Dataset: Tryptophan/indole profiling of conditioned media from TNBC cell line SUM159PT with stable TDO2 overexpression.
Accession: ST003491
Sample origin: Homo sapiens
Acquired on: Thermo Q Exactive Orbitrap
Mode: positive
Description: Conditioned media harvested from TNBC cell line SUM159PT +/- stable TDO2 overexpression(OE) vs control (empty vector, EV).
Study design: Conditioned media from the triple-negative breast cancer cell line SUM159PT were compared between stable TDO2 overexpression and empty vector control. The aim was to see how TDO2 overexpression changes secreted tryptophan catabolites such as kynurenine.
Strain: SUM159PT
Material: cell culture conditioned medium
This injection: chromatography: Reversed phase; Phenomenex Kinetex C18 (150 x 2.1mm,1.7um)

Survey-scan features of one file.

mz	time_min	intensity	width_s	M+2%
161.006	0.76	3.0e4	6	-
261.107	0.76	2.0e4	3	-
206.820	0.76	1.8e4	2	-
173.092	0.77	7.2e4	4	-
202.082	0.77	5.4e4	5	-
156.102	0.77	4.1e4	6	-
175.913	0.77	2.6e4	6	-
142.939	0.77	2.3e4	10	-
191.956	0.77	2.2e4	6	-
157.948	0.77	2.2e4	5	-
189.888	0.77	2.1e4	4	-
156.984	0.77	6.8e4	6	-
141.006	0.77	4.3e4	9	-
102.535	0.77	4.2e4	3	-
131.930	0.78	1.3e5	14	-
330.687	0.78	1.2e5	2	-
293.025	0.78	4.4e4	7	-
170.961	0.78	4.0e4	10	-
115.957	0.78	3.5e4	4	-
133.968	0.78	2.9e4	4	-
158.981	0.78	2.5e4	6	-
113.107	0.78	2.4e4	10	-
198.010	0.78	2.3e4	6	-
159.017	0.78	2.3e4	7	-
217.954	0.78	1.8e4	4	-
141.921	0.78	1.6e4	4	-
172.956	0.79	5.5e5	10	28
276.106	0.79	3.4e5	2	-
220.794	0.79	1.8e5	2	-
354.637	0.79	1.0e5	2	-
232.129	0.79	8.0e4	3	-
301.660	0.79	7.9e4	2	-
189.959	0.79	6.2e4	8	-
100.023	0.79	3.3e4	5	-
65.061	0.79	2.8e4	6	-
126.022	0.79	2.3e4	2	-
176.953	0.79	2.2e4	8	-
190.014	0.79	2.1e4	2	-
239.122	0.79	2.0e4	4	-
203.007	0.79	1.7e4	2	-
149.940	0.79	1.3e5	10	-
303.202	0.79	9.9e4	2	-
299.036	0.79	9.1e4	2	-
234.956	0.79	4.9e4	7	-
133.927	0.79	4.0e4	11	-
87.055	0.79	3.9e4	13	-
194.975	0.79	3.0e4	6	-
689.210	0.79	2.9e4	2	-
229.906	0.79	2.7e4	9	-
182.029	0.79	2.7e4	6	-
177.957	0.79	2.5e4	7	-
211.131	0.79	2.3e4	11	-
239.089	0.79	2.2e4	6	-
164.067	0.79	1.9e4	4	-
129.979	0.79	1.7e4	5	-
167.963	0.79	1.6e4	5	-
143.040	0.80	4.5e5	7	-
152.105	0.80	3.3e5	2	-
204.134	0.80	3.1e5	2	-
111.039	0.80	3.0e5	6	-
162.998	0.80	1.5e5	7	-
178.993	0.80	1.3e5	7	-
213.983	0.80	1.2e5	11	-
99.014	0.80	7.5e4	3	-
176.013	0.80	7.2e4	7	-
218.984	0.80	6.4e4	6	-
227.982	0.80	5.1e4	7	-
140.982	0.80	5.1e4	6	-
126.103	0.80	5.1e4	8	-
156.991	0.80	5.0e4	6	-
152.995	0.80	4.3e4	6	-
100.033	0.80	4.2e4	6	-
192.976	0.80	4.1e4	6	-
141.979	0.80	3.6e4	8	-
193.930	0.80	3.3e4	7	-
195.968	0.80	3.2e4	7	-
132.004	0.80	3.1e4	7	-
99.012	0.80	3.0e4	7	-
171.959	0.80	2.8e4	10	-
208.039	0.80	2.7e4	8	-
141.051	0.80	2.6e4	5	-
125.038	0.80	2.2e4	6	-
195.099	0.80	1.9e4	3	-
277.053	0.80	1.6e4	5	-
124.041	0.80	1.6e4	4	-
85.040	0.80	1.5e4	5	-
196.017	0.80	1.4e4	4	-
101.528	0.80	1.4e4	3	-
185.115	0.81	2.2e5	7	-
278.123	0.81	1.6e5	3	-
118.122	0.81	1.3e5	3	-
338.083	0.81	9.0e4	4	-
190.993	0.81	8.8e4	7	-
97.076	0.81	8.0e4	6	-
269.025	0.81	7.0e4	2	-
167.977	0.81	6.4e4	6	-
190.979	0.81	6.3e4	6	-
109.022	0.81	6.2e4	6	-
171.034	0.81	5.7e4	7	-
213.146	0.81	4.7e4	13	-
167.999	0.81	3.6e4	6	-
112.967	0.81	3.5e4	6	-
301.141	0.81	3.1e4	8	-
111.519	0.81	3.1e4	6	-
215.979	0.81	3.0e4	8	-
117.959	0.81	3.0e4	6	-
100.050	0.81	2.9e4	12	-
260.112	0.81	2.6e4	3	-
139.531	0.81	2.5e4	4	-
207.985	0.81	2.5e4	6	-
238.927	0.81	2.3e4	8	-
82.014	0.81	2.1e4	6	-
146.543	0.81	1.8e4	2	-
158.961	0.81	5.7e5	7	-
158.003	0.81	5.1e5	7	-
82.537	0.81	4.9e5	7	-
167.013	0.81	4.2e5	8	-
111.020	0.81	3.6e5	7	-
75.055	0.81	3.5e5	59	-
122.547	0.81	2.8e5	2	-
199.988	0.81	2.2e5	7	-
186.956	0.81	2.2e5	6	-
132.987	0.81	2.1e5	6	-
131.081	0.81	1.5e5	54	-
145.035	0.81	1.3e5	7	-
110.522	0.81	1.1e5	5	-
91.027	0.81	8.9e4	3	-
97.514	0.81	8.7e4	6	-
98.014	0.81	8.0e4	7	-
203.114	0.81	7.7e4	2	-
94.545	0.81	6.4e4	6	-
235.996	0.81	6.3e4	3	-
150.014	0.81	6.1e4	7	-
95.044	0.81	5.9e4	7	-
109.522	0.81	5.8e4	6	-
138.986	0.81	5.8e4	7	-
223.988	0.81	4.3e4	7	-
103.087	0.81	4.1e4	9	-
112.062	0.81	4.1e4	7	-
90.977	0.81	4.1e4	2	-
77.999	0.81	4.0e4	6	-
169.545	0.81	3.9e4	2	-
124.037	0.81	3.8e4	4	-
151.039	0.81	3.7e4	5	-
73.532	0.81	3.5e4	6	-
148.023	0.81	3.3e4	2	-
104.030	0.81	3.3e4	5	-
92.522	0.81	3.1e4	6	-
94.547	0.81	2.9e4	6	-
97.040	0.81	2.6e4	8	-
111.522	0.81	2.4e4	6	-
96.044	0.81	2.4e4	10	-
153.993	0.81	2.1e4	5	-
277.023	0.81	1.9e4	3	-
198.001	0.81	1.8e4	4	-
103.095	0.81	1.7e4	2	-
113.017	0.81	1.6e4	2	-
157.011	0.82	2.9e4	4	-
83.037	0.83	5.8e4	7	-
83.536	0.83	5.7e4	6	-
200.013	0.83	5.6e4	4	-
229.974	0.83	2.2e4	2	-
224.995	0.83	2.2e4	3	-
258.144	0.83	6.0e5	2	-
170.117	0.83	2.3e5	2	-
267.108	0.83	1.6e5	2	-
251.100	0.83	1.3e5	2	-
145.134	0.83	6.6e4	2	-
141.983	0.83	4.7e4	7	-
172.018	0.83	3.3e4	4	-
219.134	0.84	1.8e5	2	-
100.039	0.84	1.0e5	20	-
199.029	0.84	6.7e4	7	-
205.118	0.85	3.9e5	2	-
277.175	0.85	3.0e5	2	-
120.024	0.85	2.8e5	7	-
139.092	0.85	1.8e5	2	-
242.562	0.85	1.2e5	2	-
100.510	0.85	8.8e4	6	-
143.082	0.85	6.5e4	2	-
242.015	0.85	4.4e4	2	-
128.034	0.85	3.2e4	2	-
71.029	0.85	2.2e4	4	-
144.043	0.85	1.8e4	6	-
183.138	0.85	1.4e4	3	-
277.103	0.85	2.1e5	2	-
174.087	0.85	1.3e5	2	-
148.977	0.85	8.9e4	7	-
176.972	0.85	8.5e4	6	-
276.118	0.85	5.3e4	2	-
168.077	0.85	4.1e4	2	-
135.084	0.85	3.8e4	2	-
102.970	0.85	2.9e4	6	-
181.988	0.85	2.8e4	5	-
116.002	0.85	2.7e4	6	-
391.283	0.85	2.7e4	11	-
151.950	0.85	2.5e4	6	-
116.972	0.85	2.3e4	3	-
288.948	0.85	2.2e4	9	-
141.066	0.86	2.0e5	2	-
